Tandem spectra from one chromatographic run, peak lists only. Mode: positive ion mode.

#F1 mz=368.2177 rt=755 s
SMALL (0-10%): 350.183 / 350.117 / 315.151 / 314.229 / 224.064 / 209.138 / 205.103 / 204.093 / 174.096 / 137.080 / 121.072 / 70.064 / 55.058
MEDIUM (10-40%): 350.234 / 350.219 / 350.150 / 237.121 / 209.126 / 180.100 / 132.101 / 86.098 / 82.066 / 72.084
LARGE (40-100%): 332.221 / 138.055 / 110.059

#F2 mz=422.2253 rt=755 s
SMALL (0-10%): 404.150 / 404.114 / 308.141 / 234.116 / 231.147 / 224.081 / 211.105 / 178.077 / 70.065
MEDIUM (10-40%): 404.206 / 305.181 / 252.124
LARGE (40-100%): 422.231 / 351.189

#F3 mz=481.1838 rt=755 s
SMALL (0-10%): 401.151 / 389.133 / 357.111 / 314.111 / 283.107 / 267.099 / 267.046 / 250.057 / 249.088 / 210.110 / 209.057 / 205.061 / 197.090 / 197.054 / 193.067 / 165.067 / 161.066 / 148.047 / 122.033
MEDIUM (10-40%): 433.165 / 421.169 / 285.113 / 285.101 / 277.090 / 183.086
LARGE (40-100%): 297.113 / 265.081 / 137.059

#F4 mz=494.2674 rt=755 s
SMALL (0-10%): 335.144 / 295.139 / 186.160 / 70.069
MEDIUM (10-40%): 379.199 / 355.220 / 280.160 / 241.136 / 226.115 / 165.111 / 165.069 / 121.082 / 86.093 / 70.072
LARGE (40-100%): 397.149 / 379.146 / 354.172

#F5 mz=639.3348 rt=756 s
SMALL (0-10%): 621.190 / 603.242 / 599.156 / 593.201 / 491.130 / 466.163 / 411.218 / 385.075 / 282.141 / 254.154 / 195.075 / 151.113 / 116.073
MEDIUM (10-40%): 639.342 / 621.254 / 524.247 / 522.576 / 496.267 / 399.152 / 327.133 / 245.110 / 243.133 / 227.099 / 181.099
LARGE (40-100%): 524.272 / 395.223 / 367.236 / 86.098

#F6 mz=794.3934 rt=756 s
SMALL (0-10%): 679.348 / 457.240 / 435.210 / 369.138 / 356.150 / 324.189 / 293.147 / 217.132 / 199.117 / 199.101
MEDIUM (10-40%): 776.461 / 776.292 / 713.326 / 679.302 / 582.294 / 581.276 / 554.288 / 553.299 / 550.292 / 550.270 / 493.195 / 337.154 / 227.106 / 214.142 / 213.123
LARGE (40-100%): 794.382 / 471.206 / 245.111

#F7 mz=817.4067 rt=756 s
MEDIUM (10-40%): 639.209 / 625.302 / 583.294 / 574.279 / 573.322 / 556.277 / 555.292 / 545.324 / 528.271 / 462.280 / 427.192 / 415.236 / 408.219 / 355.146 / 339.186 / 228.167 / 227.106 / 211.146 / 207.116 / 183.155 / 183.140
LARGE (40-100%): 800.343 / 583.314 / 578.249 / 574.300 / 573.292 / 339.208 / 244.128

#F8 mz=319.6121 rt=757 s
MEDIUM (10-40%): 286.091 / 285.093 / 265.073 / 263.149 / 257.108 / 247.035 / 219.004 / 207.075 / 201.037 / 198.011 / 190.054 / 190.014 / 188.035 / 136.003 / 121.994 / 105.993 / 103.051 / 96.013 / 84.046 / 56.969
LARGE (40-100%): 279.033 / 251.062 / 251.029 / 223.034 / 140.001 / 138.027 / 120.083 / 70.069

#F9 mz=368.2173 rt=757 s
SMALL (0-10%): 314.206 / 247.108 / 209.138 / 205.112 / 192.094 / 174.088 / 154.075 / 131.047 / 86.102 / 81.032 / 80.053 / 55.059
MEDIUM (10-40%): 237.116 / 221.123 / 209.127 / 132.104 / 120.080 / 82.067 / 72.083
LARGE (40-100%): 350.228 / 332.218 / 138.057 / 110.061

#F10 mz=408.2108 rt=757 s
SMALL (0-10%): 291.179 / 284.120 / 279.184 / 279.167 / 276.147 / 260.102 / 249.088 / 243.106 / 197.144 / 178.055 / 178.040 / 167.031 / 166.101 / 165.093 / 149.016 / 137.056
MEDIUM (10-40%): 295.131 / 231.117 / 121.083 / 120.082 / 86.096
LARGE (40-100%): 408.212 / 390.194 / 277.114

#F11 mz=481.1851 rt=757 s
SMALL (0-10%): 463.212 / 309.113 / 297.136 / 283.111 / 269.092 / 267.103 / 257.104 / 254.100 / 253.112 / 245.123 / 191.105
MEDIUM (10-40%): 463.190 / 433.168 / 421.163 / 352.120 / 327.128 / 297.113 / 297.096 / 285.113 / 277.087 / 237.089 / 221.060 / 210.072 / 194.074 / 179.085 / 165.070
LARGE (40-100%): 265.085 / 137.058

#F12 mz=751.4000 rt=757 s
SMALL (0-10%): 489.266 / 263.137 / 235.141 / 136.075 / 70.066
MEDIUM (10-40%): 279.131
LARGE (40-100%): 751.392 / 376.184

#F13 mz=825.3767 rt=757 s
SMALL (0-10%): 682.362 / 665.284 / 563.279 / 563.213 / 545.224 / 484.220 / 474.232 / 457.204 / 438.190 / 360.200 / 341.164 / 338.132 / 292.132 / 245.132 / 241.085 / 240.099 / 226.112 / 213.125
MEDIUM (10-40%): 682.312 / 563.247 / 466.196 / 360.181 / 355.162 / 337.153 / 258.109 / 217.132
LARGE (40-100%): 825.374 / 710.314

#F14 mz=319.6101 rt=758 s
MEDIUM (10-40%): 301.086 / 293.045 / 285.109 / 285.084 / 251.075 / 251.041 / 249.052 / 233.027 / 223.035 / 221.065 / 216.032 / 189.041 / 188.039 / 170.029 / 166.019 / 146.027 / 145.100 / 140.005 / 121.991 / 84.047 / 56.050
LARGE (40-100%): 279.027 / 251.032 / 250.043 / 140.000 / 138.025 / 120.080 / 70.067

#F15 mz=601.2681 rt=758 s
SMALL (0-10%): 486.202 / 435.187 / 360.050 / 339.140 / 338.130 / 315.189 / 314.179 / 255.092 / 218.138 / 217.134 / 195.081 / 168.119 / 126.054 / 71.070
MEDIUM (10-40%): 601.265 / 264.140 / 263.138 / 70.067
LARGE (40-100%): 361.195 / 360.191

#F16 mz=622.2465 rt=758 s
SMALL (0-10%): 620.238 / 378.124 / 360.114 / 342.171 / 285.115 / 281.075 / 263.138 / 263.070 / 261.109 / 249.081 / 243.099 / 235.102 / 235.072 / 217.094 / 188.069 / 146.084 / 138.051 / 70.068
MEDIUM (10-40%): 475.179 / 382.172
LARGE (40-100%): 622.248

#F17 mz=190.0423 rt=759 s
SMALL (0-10%): 121.008 / 104.046 / 103.035 / 102.037 / 92.048 / 78.048 / 77.037 / 68.982
MEDIUM (10-40%): 109.009 / 65.039
LARGE (40-100%): 190.043 / 163.030 / 136.020

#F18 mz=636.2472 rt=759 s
SMALL (0-10%): 441.149 / 405.112 / 310.105 / 97.030
MEDIUM (10-40%): 441.129 / 145.028
LARGE (40-100%): 309.094 / 177.053

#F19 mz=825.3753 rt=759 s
SMALL (0-10%): 708.046 / 682.338 / 665.278 / 563.249 / 563.224 / 456.226 / 438.196 / 342.168 / 338.133 / 337.154 / 337.136 / 263.136 / 241.082 / 240.098 / 227.104 / 226.121 / 213.133 / 209.090 / 191.081
MEDIUM (10-40%): 682.307 / 466.193 / 360.192 / 355.162 / 258.109 / 245.125 / 217.134
LARGE (40-100%): 825.373 / 710.311

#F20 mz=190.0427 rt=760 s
SMALL (0-10%): 146.008 / 121.010 / 119.058 / 102.036 / 77.040
MEDIUM (10-40%): 109.011 / 92.050 / 65.040
LARGE (40-100%): 190.041 / 163.030 / 136.020

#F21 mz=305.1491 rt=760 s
SMALL (0-10%): 305.152 / 242.079 / 229.075 / 191.079 / 162.088 / 120.079 / 68.052
MEDIUM (10-40%): 140.072 / 116.071
LARGE (40-100%): 112.075 / 70.067

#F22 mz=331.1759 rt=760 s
SMALL (0-10%): 313.186 / 313.138 / 313.120 / 295.036 / 267.169 / 218.093 / 217.105 / 217.084 / 200.041 / 167.049 / 157.071 / 144.059 / 143.062 / 132.077 / 98.980 / 70.063
MEDIUM (10-40%): 229.110 / 147.096 / 131.067
LARGE (40-100%): 285.169 / 172.088 / 145.079

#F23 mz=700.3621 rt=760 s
SMALL (0-10%): 698.129 / 683.368 / 683.329 / 683.301 / 682.388 / 682.325 / 655.381 / 639.351 / 554.294 / 475.255 / 457.234 / 449.200 / 429.250 / 411.207 / 396.202 / 394.192 / 362.169 / 343.168 / 335.197 / 316.160
MEDIUM (10-40%): 655.334 / 572.302
LARGE (40-100%): 700.357

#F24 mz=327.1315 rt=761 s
SMALL (0-10%): 309.200 / 281.007 / 226.077 / 215.029 / 215.012 / 196.069 / 184.081 / 162.067 / 153.069 / 151.052 / 147.052 / 120.084 / 80.975 / 77.041 / 70.066
MEDIUM (10-40%): 295.016 / 98.984
LARGE (40-100%): 327.128 / 180.060

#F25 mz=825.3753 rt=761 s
SMALL (0-10%): 682.346 / 682.286 / 563.227 / 502.226 / 484.202 / 470.233 / 438.196 / 338.138 / 338.123 / 292.131 / 241.083 / 240.097 / 227.102 / 209.091 / 208.107 / 181.100 / 70.067
MEDIUM (10-40%): 682.317 / 563.254 / 466.191 / 360.188 / 355.160 / 337.147 / 258.108 / 245.132 / 217.134
LARGE (40-100%): 825.371 / 710.308

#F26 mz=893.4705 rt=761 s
SMALL (0-10%): 890.636 / 875.404 / 622.356 / 539.320 / 539.292 / 494.306 / 494.276 / 485.285 / 442.257 / 409.179 / 391.204 / 372.190 / 363.203 / 355.146 / 354.171 / 209.095 / 173.128 / 155.122 / 147.082
MEDIUM (10-40%): 409.211 / 381.213 / 244.126
LARGE (40-100%): 893.467 / 650.348 / 522.283

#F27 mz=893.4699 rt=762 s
SMALL (0-10%): 876.458 / 875.443 / 622.329 / 539.324 / 539.305 / 522.335 / 494.297 / 391.203 / 391.193 / 391.174 / 372.190 / 372.162 / 363.196 / 355.170 / 314.210 / 296.120 / 226.128 / 209.090 / 201.123 / 173.128 / 155.116 / 147.076
MEDIUM (10-40%): 522.290 / 409.202 / 381.214 / 244.131
LARGE (40-100%): 893.461 / 650.348

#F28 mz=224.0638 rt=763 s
SMALL (0-10%): 207.026 / 189.979 / 165.985 / 141.946 / 138.972 / 137.963 / 134.015 / 119.004 / 116.005 / 96.938 / 73.048 / 67.935
MEDIUM (10-40%): 210.014 / 191.003 / 178.088 / 133.016
LARGE (40-100%): 208.032 / 192.003

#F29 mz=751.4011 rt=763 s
SMALL (0-10%): 489.265 / 402.198 / 360.189 / 263.138 / 235.143 / 136.076 / 70.066
MEDIUM (10-40%): 279.132
LARGE (40-100%): 751.391 / 376.185

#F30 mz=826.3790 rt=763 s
SMALL (0-10%): 711.273 / 710.351 / 582.315 / 457.228 / 438.184 / 246.130 / 227.108 / 213.123
MEDIUM (10-40%): 809.498 / 791.452 / 711.335 / 710.329 / 710.300 / 665.306 / 583.316 / 568.279 / 563.243 / 467.196 / 466.193 / 439.232 / 361.187 / 360.195 / 338.149 / 337.150 / 258.109 / 217.136
LARGE (40-100%): 711.312 / 683.310

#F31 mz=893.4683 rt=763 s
SMALL (0-10%): 875.424 / 650.301 / 539.352 / 539.331 / 494.281 / 468.256 / 391.192 / 363.215 / 363.195 / 355.230 / 354.181 / 354.162 / 263.150 / 209.095 / 201.113 / 173.129 / 155.110 / 86.099
MEDIUM (10-40%): 650.376 / 650.351 / 650.328 / 409.220 / 409.201 / 381.209 / 372.186 / 244.127
LARGE (40-100%): 893.460 / 522.293

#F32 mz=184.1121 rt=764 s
SMALL (0-10%): 182.090 / 166.064 / 143.076 / 142.070 / 139.055 / 128.062 / 128.050 / 127.052 / 102.045 / 92.050 / 77.042 / 65.042
MEDIUM (10-40%): 156.078 / 154.065 / 141.070 / 115.053
LARGE (40-100%): 184.111 / 169.088 / 168.079 / 167.070

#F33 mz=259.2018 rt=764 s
SMALL (0-10%): 57.059 / 56.052
MEDIUM (10-40%): 69.071 / 55.058
LARGE (40-100%): 146.117 / 86.098 / 72.083

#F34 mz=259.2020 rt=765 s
SMALL (0-10%): 185.165 / 57.059
MEDIUM (10-40%): 69.072 / 55.058
LARGE (40-100%): 146.119 / 86.098 / 72.083

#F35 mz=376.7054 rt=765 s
SMALL (0-10%): 295.179 / 280.146 / 279.124 / 236.143 / 223.144 / 182.083 / 137.074 / 119.053 / 86.098
MEDIUM (10-40%): 360.195 / 341.073 / 294.187 / 279.168 / 279.137 / 264.144 / 263.140 / 245.127 / 229.153 / 197.127 / 183.091 / 169.134 / 165.058 / 120.081 / 72.084
LARGE (40-100%): 235.145 / 217.135 / 136.076 / 70.067

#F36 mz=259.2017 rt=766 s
SMALL (0-10%): 259.200 / 185.163 / 57.060 / 56.052 / 55.057
MEDIUM (10-40%): 69.072
LARGE (40-100%): 146.117 / 86.098 / 72.083

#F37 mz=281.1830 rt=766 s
SMALL (0-10%): 250.110 / 154.064 / 151.023 / 150.031 / 149.912 / 149.024 / 149.011 / 140.073 / 128.064 / 103.054 / 84.962
MEDIUM (10-40%): 265.030 / 161.077
LARGE (40-100%): 281.180

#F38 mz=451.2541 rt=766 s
SMALL (0-10%): 177.098 / 162.055 / 127.098 / 84.049
MEDIUM (10-40%): 433.235 / 294.197 / 294.169 / 241.158 / 209.088 / 169.057
LARGE (40-100%): 451.250 / 243.169 / 181.100 / 86.098 / 70.067

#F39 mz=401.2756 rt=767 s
SMALL (0-10%): 265.114 / 237.119 / 169.127 / 129.104 / 113.105 / 110.057 / 55.062 / 55.057
MEDIUM (10-40%): 383.167 / 288.136 / 270.174 / 225.161 / 196.080 / 185.105 / 173.061 / 168.078 / 166.064 / 157.089 / 154.055 / 141.099 / 130.063 / 70.067
LARGE (40-100%): 231.164 / 171.114 / 158.101 / 143.121 / 86.096 / 72.083

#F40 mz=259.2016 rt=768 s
SMALL (0-10%): 145.027 / 132.968 / 58.073 / 57.060 / 56.052 / 55.056
MEDIUM (10-40%): 69.072
LARGE (40-100%): 146.118 / 86.098 / 72.083

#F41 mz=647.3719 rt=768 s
SMALL (0-10%): 225.166 / 197.135 / 86.099 / 70.068
MEDIUM (10-40%): 629.321 / 603.324 / 497.167 / 369.240 / 270.178 / 263.138
LARGE (40-100%): 647.370 / 629.260 / 279.134

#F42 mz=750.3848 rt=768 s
SMALL (0-10%): 706.373 / 488.232 / 471.232 / 459.260 / 424.207 / 299.173 / 264.138 / 86.098 / 70.065
MEDIUM (10-40%): 732.268 / 488.256 / 487.242 / 476.235 / 470.226 / 263.140
LARGE (40-100%): 750.380

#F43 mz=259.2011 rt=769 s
SMALL (0-10%): 132.973 / 81.036 / 56.967 / 55.937
MEDIUM (10-40%): 69.075 / 69.070 / 55.058
LARGE (40-100%): 146.116 / 86.099 / 72.083

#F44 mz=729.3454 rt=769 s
SMALL (0-10%): 711.256 / 485.230 / 457.250 / 421.162 / 322.167 / 245.082 / 233.134 / 213.115 / 199.095 / 136.076 / 129.108 / 70.067
MEDIUM (10-40%): 233.117
LARGE (40-100%): 505.219 / 245.111

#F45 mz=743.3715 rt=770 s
SMALL (0-10%): 500.264 / 500.239 / 468.256 / 389.212 / 355.158 / 354.182 / 242.148 / 227.100 / 147.078 / 86.097 / 70.068
MEDIUM (10-40%): 372.193
LARGE (40-100%): 743.379 / 244.129

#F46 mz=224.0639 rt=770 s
SMALL (0-10%): 196.041 / 190.027 / 165.982 / 163.965 / 162.971 / 137.969 / 133.017 / 119.997 / 118.998 / 115.001 / 77.041 / 75.031 / 74.044
MEDIUM (10-40%): 207.036 / 204.007 / 176.981 / 163.931 / 134.016 / 67.932
LARGE (40-100%): 208.029 / 191.999 / 191.002

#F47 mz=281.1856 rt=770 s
SMALL (0-10%): 253.188 / 194.119 / 190.996 / 185.133 / 181.092 / 153.101 / 151.030 / 150.027 / 149.024 / 148.118 / 138.123 / 123.104 / 88.076 / 85.087 / 84.082 / 69.073
MEDIUM (10-40%): 248.983 / 166.126 / 97.065 / 70.067
LARGE (40-100%): 281.182 / 156.138

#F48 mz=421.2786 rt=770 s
SMALL (0-10%): 390.150 / 343.137 / 263.184 / 216.129 / 210.094 / 198.082 / 184.076 / 182.109 / 180.098 / 164.135 / 164.107 / 163.119 / 160.126 / 151.125 / 150.107 / 150.090 / 134.094
MEDIUM (10-40%): 403.251 / 385.244 / 385.219 / 375.169 / 308.197 / 308.107 / 263.168 / 86.096
LARGE (40-100%): 421.283 / 337.210 / 262.191

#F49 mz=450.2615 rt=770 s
SMALL (0-10%): 432.177 / 275.130 / 245.155 / 186.085 / 136.075 / 70.069
MEDIUM (10-40%): 415.122 / 273.150 / 158.102 / 154.084 / 153.055 / 144.079 / 84.081 / 73.063
LARGE (40-100%): 432.250 / 301.159 / 273.161 / 126.088

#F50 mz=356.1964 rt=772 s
SMALL (0-10%): 309.209 / 284.098 / 267.029 / 227.103 / 209.124 / 208.136 / 206.127 / 191.120 / 181.100 / 151.126 / 150.119 / 149.107 / 123.088 / 117.077 / 116.070 / 91.053 / 70.067
MEDIUM (10-40%): 310.190 / 164.132 / 163.121
LARGE (40-100%): 356.192

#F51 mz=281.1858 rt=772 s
SMALL (0-10%): 265.024 / 248.980 / 194.111 / 189.129 / 185.121 / 167.075 / 153.100 / 151.029 / 150.024 / 149.016 / 136.110 / 110.097 / 108.085 / 105.077 / 96.079 / 95.085 / 88.075 / 85.089 / 84.084 / 69.077
MEDIUM (10-40%): 166.123 / 97.065 / 70.067
LARGE (40-100%): 281.185 / 156.137

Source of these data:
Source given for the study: vinegar
MS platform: Agilent 5977B,  TripleTOF5600
Material: commercial vinegar
Title: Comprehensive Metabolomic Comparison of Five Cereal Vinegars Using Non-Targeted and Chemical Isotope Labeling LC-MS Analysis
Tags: GC-MS, LC-MS
Accession: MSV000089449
